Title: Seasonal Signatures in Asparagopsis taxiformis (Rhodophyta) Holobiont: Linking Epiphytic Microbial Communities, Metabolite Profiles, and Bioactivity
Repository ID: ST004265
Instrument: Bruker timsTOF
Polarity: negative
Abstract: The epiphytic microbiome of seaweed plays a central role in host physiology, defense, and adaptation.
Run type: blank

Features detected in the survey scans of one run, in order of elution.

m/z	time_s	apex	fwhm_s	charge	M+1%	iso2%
119.9469	28	1.6e4	4	-	-	-
146.9657	28	8.3e3	4	-	-	-
126.9048	29	2.7e4	8	-	-	-
116.9722	29	4.0e3	9	-	-	-
246.8978	29	2.7e3	10	-	-	-
249.1264	30	7.0e3	5	-	-	-
118.9515	30	3.8e3	12	-	-	-
352.8624	30	3.6e3	11	-	-	-
286.8904	30	2.3e3	7	-	-	-
458.8260	30	2.1e3	8	-	-	-
400.8674	31	1.1e4	6	-	-	-
420.1866	31	5.2e3	4	-	-	-
440.8596	31	5.2e3	5	-	-	-
239.0776	31	4.9e3	5	-	-	-
186.1132	31	4.0e3	4	-	-	-
506.8314	31	3.3e3	5	-	-	-
120.0663	31	2.9e3	9	-	-	-
612.7961	31	2.4e3	4	-	-	-
264.9082	33	2.2e3	75	-	-	-
232.9753	126	2.4e3	239	-	-	-
154.9472	147	2.2e3	247	-	-	-
142.9960	151	2.0e3	277	-	-	-
103.9201	194	3.0e3	222	-	-	-
420.1869	264	3.7e3	7	-	-	-
394.8505	271	3.0e3	107	-	-	-
328.8802	273	3.1e3	128	-	-	-
132.9227	273	2.0e3	108	-	-	-
434.8477	275	2.0e3	98	-	-	-
222.9148	276	3.4e3	298	-	-	-
327.1809	311	2.4e3	13	-	-	-
144.9753	313	1.1e4	116	-	-	-
299.0442	315	4.7e3	31	-	-	-
343.0623	317	2.6e3	32	-	-	-
578.9515	317	2.1e3	28	-	-	-
407.0156	322	4.3e3	25	-	-	-
447.0079	322	2.3e3	29	-	-	-
239.0773	324	6.9e4	25	1	15	8
261.0594	324	1.2e4	27	1	17	-
301.0517	324	7.1e3	26	1	21	-
341.0443	324	3.2e3	25	-	-	-
